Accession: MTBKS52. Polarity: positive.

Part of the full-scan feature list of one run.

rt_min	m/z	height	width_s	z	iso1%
13.65	466.278	1.8e1	3	-	-
13.65	113.968	1.6e1	4	-	-
13.65	144.984	1.2e1	3	-	-
13.66	167.979	4.1e0	4	-	-
13.66	377.329	3.3e0	7	-	-
13.67	101.506	9.1e0	9	-	-
13.67	100.011	1.8e1	4	-	-
13.67	110.523	8.1e0	4	-	-
13.68	295.899	6.1e0	8	-	-
13.69	137.975	1.1e1	6	-	-
13.70	195.996	3.6e0	6	-	-
13.71	142.993	1.7e1	8	-	-
13.72	539.193	3.7e1	7	-	-
13.72	312.263	3.2e1	9	-	-
13.72	117.963	1.2e1	15	-	-
13.72	108.965	3.0e0	5	-	-
13.73	165.986	1.6e1	7	-	-
13.73	196.004	5.1e0	4	-	-
13.74	113.965	2.0e1	6	-	-
13.74	284.929	1.9e1	5	-	-
13.74	313.914	9.1e0	7	-	-
13.75	112.520	2.5e1	8	-	-
13.75	271.093	9.1e0	7	-	-
13.75	101.509	8.1e0	3	-	-
13.75	102.129	8.1e0	3	-	-
13.75	614.476	5.1e0	3	-	-
13.76	145.959	1.8e1	3	-	-
13.76	130.971	4.1e0	5	-	-
13.77	156.992	1.3e1	6	-	-
13.77	839.559	6.6e0	6	-	-
13.78	290.622	1.5e1	4	-	-
13.78	182.963	3.2e1	4	-	-
13.78	113.017	2.8e1	9	-	-
13.78	270.096	1.3e1	5	-	-
13.78	452.397	9.1e0	3	-	-
13.78	702.541	8.1e0	4	-	-
13.78	246.882	3.0e0	5	-	-
13.79	447.257	3.2e1	6	-	-
13.79	158.965	2.4e1	7	-	-
13.79	417.246	1.4e1	4	-	-
13.80	186.980	3.5e1	5	-	-
13.80	115.968	2.9e1	10	-	-
13.81	146.982	7.1e0	6	-	-
13.83	452.402	1.1e1	3	-	-
13.83	746.558	1.1e1	7	-	-
13.83	466.260	9.1e0	5	-	-
13.83	102.126	7.1e0	5	-	-
13.84	182.971	3.5e1	10	-	-
13.84	113.964	1.5e1	4	-	-
13.85	101.010	9.1e0	9	-	-
13.85	110.526	3.0e0	4	-	-
13.86	108.027	3.0e0	3	-	-
13.87	113.015	3.0e1	6	-	-
13.87	746.594	1.5e1	6	-	-
13.87	483.290	1.4e1	3	-	-
13.88	153.957	5.3e0	4	-	-
13.88	112.079	3.0e0	5	-	-
13.89	115.966	3.0e1	19	-	-
13.89	138.976	1.3e1	4	-	-
13.89	648.647	5.1e0	6	-	-
13.89	186.985	3.1e1	3	-	-
13.90	128.954	7.1e0	5	-	-
13.90	112.119	3.0e0	2	-	-
13.91	149.955	4.1e0	3	-	-
13.92	632.633	4.1e0	4	-	-
13.93	144.984	1.9e1	7	-	-
13.93	114.018	1.2e1	10	-	-
13.93	752.544	4.7e0	3	-	-
13.94	112.085	9.5e0	3	-	-
13.94	291.893	5.6e0	3	-	-
13.94	102.513	6.1e0	4	-	-
13.96	659.493	7.7e0	2	-	-
13.96	130.968	5.2e0	4	-	-
13.96	109.023	3.0e0	5	-	-
13.97	284.918	2.0e1	6	-	-
13.97	101.072	1.5e1	8	-	-
13.98	101.508	1.4e1	7	-	-
13.98	795.545	7.1e0	3	-	-
13.98	639.183	5.1e0	5	-	-
14.00	128.960	9.0e0	5	-	-
14.01	112.520	3.3e1	17	-	-
14.01	241.892	2.6e1	8	-	-
14.01	100.012	1.7e1	7	-	-
14.01	114.016	1.0e1	4	-	-
14.01	527.443	7.1e0	5	-	-
14.01	101.963	5.9e0	3	-	-
14.02	110.847	3.0e0	3	-	-
14.03	140.953	5.1e0	4	-	-
14.04	110.021	2.7e1	11	-	-
14.05	746.590	8.1e0	5	-	-
14.05	615.496	6.1e0	5	-	-
14.05	138.979	1.6e1	3	-	-
14.05	146.994	5.1e0	5	-	-
14.06	101.072	1.6e1	4	-	-
14.06	188.990	6.1e0	6	-	-
14.07	165.996	1.7e1	4	-	-
14.08	256.914	1.3e1	4	-	-
14.08	125.970	8.1e0	11	-	-
14.08	161.974	7.1e0	3	-	-
14.09	158.968	2.2e1	14	-	-
14.09	487.368	7.5e0	3	-	-
14.09	158.003	4.1e0	5	-	-
14.10	142.992	1.9e1	8	-	-
14.11	141.986	3.4e1	5	-	-
14.11	102.128	1.1e1	5	-	-
14.11	101.968	7.1e0	7	-	-
14.11	466.270	1.9e1	2	-	-
14.11	592.602	1.0e1	4	-	-
14.13	101.516	7.1e0	6	-	-
14.13	111.757	4.1e0	4	-	-
14.14	448.265	2.7e1	5	-	-
14.14	130.969	4.1e0	5	-	-
14.15	186.984	3.5e1	8	-	-
14.15	178.991	8.1e0	3	-	-
14.15	417.238	7.1e0	4	-	-
14.16	145.959	1.9e1	4	-	-
14.16	244.887	5.9e0	6	-	-
14.16	185.995	5.1e0	3	-	-
14.17	241.890	1.6e1	3	-	-
14.17	102.135	7.1e0	5	-	-
14.18	101.516	7.1e0	6	-	-
14.18	282.919	7.1e0	4	-	-
14.19	270.100	3.7e1	3	-	-
14.20	110.023	2.0e1	4	-	-
14.20	100.013	1.7e1	8	-	-
14.20	101.510	9.1e0	7	-	-
14.21	101.008	1.2e1	4	-	-
14.21	114.016	1.2e1	4	-	-
14.21	302.977	7.1e0	4	-	-
14.21	506.485	4.1e0	5	-	-
14.21	483.280	1.4e1	10	-	-
14.21	144.985	1.2e1	8	-	-
14.21	285.918	6.1e0	8	-	-
14.22	113.015	3.1e1	8	-	-
14.22	271.100	1.3e1	5	-	-
14.22	686.575	7.0e0	4	-	-
14.22	478.438	6.1e0	6	-	-
14.23	187.988	4.1e0	8	-	-
14.24	100.964	6.0e0	3	-	-
14.25	186.978	3.6e1	9	-	-
14.25	100.016	1.7e1	7	-	-
14.25	101.073	1.6e1	7	-	-
14.26	223.997	2.4e1	5	-	-
14.26	113.968	1.7e1	16	-	-
14.27	270.100	3.5e1	3	-	-
14.27	182.194	6.1e0	7	-	-
14.27	102.130	9.1e0	6	-	-
14.28	145.961	2.4e1	5	-	-
14.29	448.260	3.8e1	5	-	-
14.29	186.983	3.3e1	6	-	-
14.29	245.888	2.2e1	5	-	-
14.29	536.201	9.1e0	6	-	-
14.30	142.992	1.7e1	5	-	-
14.30	526.440	1.5e1	9	-	-
14.30	663.478	6.1e0	3	-	-
14.31	113.019	3.4e1	30	-	-
14.32	506.469	6.1e0	5	-	-
14.32	117.968	1.0e1	5	-	-
14.32	542.207	9.1e0	3	-	-
14.32	137.965	8.1e0	6	-	-
14.32	492.462	4.1e0	4	-	-
14.33	685.151	9.1e0	5	-	-
14.33	101.962	4.1e0	4	-	-
14.34	113.019	3.4e1	9	-	-
14.34	117.963	1.1e1	5	-	-
14.34	156.994	8.1e0	4	-	-
14.35	146.978	9.1e0	5	-	-
14.36	270.099	3.2e1	6	-	-
14.37	505.264	3.2e1	7	-	-
14.37	144.989	1.7e1	5	-	-
14.38	142.995	2.4e1	6	-	-
14.38	271.600	3.0e0	3	-	-
14.39	145.959	2.1e1	9	-	-
14.39	101.012	1.1e1	7	-	-
14.39	552.575	6.1e0	3	-	-
14.39	112.119	5.1e0	4	-	-
14.39	751.535	5.1e0	4	-	-
14.40	223.995	2.3e1	5	-	-
14.40	399.309	1.2e1	6	-	-
14.42	540.208	1.3e1	7	-	-
14.42	566.559	9.1e0	4	-	-
14.42	672.523	4.3e0	5	-	-
14.43	270.101	2.8e1	5	2	33
14.43	101.072	2.5e1	13	-	-
14.43	165.996	1.4e1	5	-	-
14.43	313.910	9.9e0	4	-	-
14.43	102.093	5.1e0	3	-	-
14.44	245.887	2.4e1	7	-	-
14.44	286.919	1.5e1	4	-	-
14.44	592.583	1.1e1	7	-	-
14.44	101.966	8.1e0	6	-	-
14.44	537.176	7.1e0	3	-	-
14.44	183.968	4.3e0	5	-	-
14.45	541.207	3.2e1	7	-	-
14.45	138.977	8.4e0	5	-	-
14.46	338.344	1.5e1	5	-	-
14.47	715.206	8.1e0	7	-	-
14.47	562.557	7.1e0	4	-	-
14.50	186.984	3.5e1	3	-	-
14.51	449.280	1.7e1	4	-	-
14.51	114.016	1.1e1	5	-	-
14.51	313.909	9.7e0	4	-	-
14.51	588.563	8.1e0	5	-	-
14.51	646.641	8.1e0	3	-	-
14.52	540.203	1.3e1	4	-	-
14.52	101.513	1.2e1	7	-	-
14.53	505.265	3.0e1	15	-	-
14.53	448.257	2.3e1	10	-	-
14.53	507.280	2.0e1	6	-	-
14.53	480.456	1.4e1	3	-	-
14.54	112.521	3.3e1	24	-	-
14.54	223.995	2.5e1	6	-	-
14.54	109.517	4.1e0	8	-	-
14.54	541.206	3.3e1	4	-	-
14.54	110.023	1.9e1	6	-	-
14.54	142.991	1.4e1	8	-	-
14.55	483.286	1.4e1	4	-	-
14.55	149.026	8.1e0	6	-	-
14.55	629.592	6.1e0	5	-	-
14.55	468.278	5.1e0	4	-	-
14.56	245.878	2.8e1	4	-	-
14.57	448.265	2.8e1	4	-	-
14.57	114.017	1.1e1	4	-	-
14.57	138.986	9.1e0	4	-	-
14.57	101.962	4.1e0	4	-	-
14.58	115.968	2.5e1	5	-	-
14.59	256.268	3.7e1	5	-	-
14.60	498.524	8.4e0	5	-	-
14.60	144.983	1.5e1	3	-	-
14.60	113.964	8.1e0	8	-	-
14.62	145.955	2.1e1	6	-	-
14.62	115.965	2.0e1	3	-	-
14.62	125.969	8.1e0	4	-	-
14.63	543.223	9.1e0	4	-	-
14.64	537.549	4.1e0	5	-	-
14.65	101.508	1.3e1	12	-	-
14.65	182.189	5.1e0	4	-	-
14.65	111.925	5.1e0	4	-	-
14.65	149.950	3.0e0	5	-	-
14.65	114.014	7.1e0	5	-	-
14.65	544.490	4.1e0	4	-	-
14.66	100.959	1.0e1	8	-	-
14.66	610.649	9.1e0	4	-	-
14.66	622.625	9.1e0	4	-	-
14.66	567.572	8.4e0	3	-	-
14.67	313.911	1.3e1	4	-	-
14.68	311.256	2.6e1	5	-	-
14.68	115.967	2.1e1	4	-	-
14.68	494.482	9.5e0	3	-	-
14.69	245.886	2.5e1	5	-	-
14.69	578.566	1.2e1	5	-	-
14.69	880.219	5.1e0	5	-	-
14.70	311.264	3.3e1	16	-	-
14.70	270.103	2.4e1	4	-	-
14.70	100.015	2.1e1	10	-	-
14.70	149.029	1.4e1	5	-	-
14.70	443.347	1.1e1	5	-	-
14.70	137.966	1.0e1	13	-	-
14.70	641.134	7.1e0	4	-	-
14.70	676.696	5.1e0	4	-	-
14.70	470.446	5.1e0	6	-	-
14.71	100.012	2.2e1	7	-	-
14.71	101.012	1.1e1	5	-	-
14.71	223.993	2.8e1	7	-	-
14.71	562.542	1.1e1	4	-	-
14.72	539.202	2.7e1	5	-	-
14.72	241.890	2.1e1	8	-	-
14.72	537.193	7.1e0	9	-	-
14.72	572.499	6.1e0	4	-	-
14.72	167.994	5.1e0	5	-	-
14.73	110.019	1.9e1	11	-	-
14.73	554.565	1.1e1	5	-	-
14.73	538.545	8.3e0	7	-	-
14.74	154.969	7.1e0	4	-	-
14.74	112.975	3.0e0	6	-	-
14.75	124.963	6.1e0	4	-	-
14.76	112.523	3.1e1	5	-	-
14.76	244.888	1.5e1	3	-	-
14.76	158.968	1.5e1	4	-	-
14.76	646.648	8.1e0	7	-	-
14.76	466.424	1.4e1	10	-	-
14.76	101.014	8.1e0	5	-	-
14.76	111.931	3.0e0	4	-	-
14.77	550.529	1.1e1	6	-	-
14.77	157.001	1.1e1	5	-	-
14.77	433.256	7.9e0	3	-	-
14.77	270.600	7.1e0	4	-	-
14.77	246.885	6.1e0	5	-	-
14.77	565.549	5.1e0	4	-	-
14.78	638.303	8.1e0	4	-	-
14.80	524.526	1.2e1	4	-	-
14.80	606.602	1.0e1	5	-	-
14.80	182.192	9.1e0	5	-	-
14.80	621.610	9.1e0	5	-	-
14.80	558.508	8.1e0	7	-	-
14.80	501.419	8.1e0	4	-	-
14.80	291.610	7.1e0	5	-	-
14.81	115.965	2.0e1	4	-	-
14.81	125.966	8.1e0	4	-	-
14.82	495.842	5.1e0	4	-	-
14.82	448.261	2.7e1	9	-	-
14.82	540.198	1.0e1	4	-	-
14.82	563.548	8.7e0	5	-	-
14.82	492.458	7.1e0	5	-	-
14.82	101.966	6.1e0	9	-	-
14.82	630.622	6.1e0	5	-	-
14.82	113.517	4.1e0	6	-	-
14.83	467.284	1.5e1	4	-	-
14.83	532.491	1.0e1	7	-	-
14.83	584.624	8.1e0	4	-	-
14.83	117.974	6.1e0	3	-	-
14.84	223.994	3.0e1	3	-	-
14.84	620.626	1.1e1	6	-	-
14.84	640.146	9.1e0	3	-	-
14.85	290.623	1.3e1	5	-	-
14.86	101.074	2.8e1	13	-	-
14.86	524.534	1.1e1	5	-	-
14.87	576.550	1.5e1	3	-	-
14.87	610.638	1.3e1	4	-	-
14.87	146.983	1.1e1	6	-	-
14.88	186.983	3.5e1	3	-	-
14.88	484.480	6.8e0	4	-	-
14.88	513.516	4.1e0	5	-	-
14.89	505.254	2.9e1	5	-	-
14.89	282.289	1.9e1	7	-	-
14.89	564.551	1.0e1	4	-	-
14.90	507.273	2.5e1	6	-	-
14.90	282.283	1.8e1	6	-	-
14.90	302.982	1.4e1	3	-	-
14.90	618.620	1.0e1	7	-	-
14.90	140.468	5.1e0	3	-	-
14.92	158.966	1.8e1	7	-	-
14.92	604.586	1.4e1	5	-	-
14.92	112.086	9.4e0	7	-	-
14.93	506.476	1.8e1	8	-	-
14.93	603.602	8.1e0	4	-	-
14.93	495.482	6.1e0	7	-	-
14.94	142.990	2.4e1	5	-	-
14.94	101.510	2.2e1	3	-	-
14.94	256.919	1.9e1	4	-	-
14.94	582.602	1.4e1	4	-	-
14.94	113.964	1.3e1	3	-	-
14.94	117.962	9.1e0	7	-	-
14.94	528.552	6.1e0	5	-	-
14.95	270.095	9.1e0	7	-	-
14.96	508.493	1.9e1	8	-	-
14.96	534.512	1.5e1	4	-	-
14.96	103.962	1.2e1	5	-	-
14.97	241.893	2.3e1	9	-	-
14.97	117.966	1.7e1	6	-	-
14.97	101.965	1.0e1	4	-	-
14.98	592.607	1.6e1	2	-	-
14.98	286.913	2.2e1	5	-	-
14.98	580.586	1.7e1	5	-	-
14.98	637.315	1.6e1	5	-	-
14.98	113.523	1.4e1	2	-	-
14.98	154.967	9.1e0	4	-	-
14.99	156.991	1.6e1	7	-	-
14.99	485.293	1.2e1	7	-	-
15.00	507.268	2.6e1	5	-	-
15.00	566.570	2.2e1	9	-	-
15.00	114.016	2.0e1	6	-	-
15.01	576.544	1.7e1	4	-	-
15.01	548.520	1.4e1	5	-	-
15.01	182.197	8.1e0	5	-	-
15.01	541.545	6.1e0	4	-	-
15.02	114.020	2.1e1	5	-	-
15.03	465.274	2.9e1	8	-	-
15.03	183.969	1.4e1	5	-	-
15.04	564.552	2.0e1	7	-	-
15.04	604.586	1.7e1	5	-	-
15.04	630.605	1.7e1	6	-	-
15.04	620.629	1.6e1	5	-	-
15.04	100.960	1.5e1	5	-	-
15.04	505.260	2.5e1	7	-	-
15.04	244.897	2.3e1	7	-	-
15.04	540.547	2.0e1	3	-	-
15.05	510.505	2.2e1	11	-	-
15.05	552.560	1.9e1	13	-	-
15.05	624.653	1.4e1	3	-	-
15.05	456.474	1.1e1	3	-	-
15.05	625.627	1.0e1	5	-	-
15.05	525.524	8.0e0	6	-	-
15.05	240.895	6.1e0	5	-	-
15.06	101.011	3.4e1	9	-	-
15.06	578.580	2.3e1	3	-	-
15.06	539.197	1.6e1	5	-	-
15.07	541.208	2.4e1	4	-	-
15.07	124.087	5.1e0	6	-	-
15.08	492.462	1.2e1	5	-	-
15.08	518.487	9.9e0	4	-	-
15.09	142.992	3.3e1	8	-	-
15.09	146.986	1.6e1	4	-	-
15.09	109.518	8.1e0	4	-	-
15.09	256.920	2.7e1	4	-	-
15.09	564.562	2.0e1	5	-	-
15.09	156.995	1.7e1	9	-	-
15.10	650.670	1.4e1	6	-	-
15.11	112.965	1.3e1	5	-	-
15.11	612.627	7.1e0	3	-	-
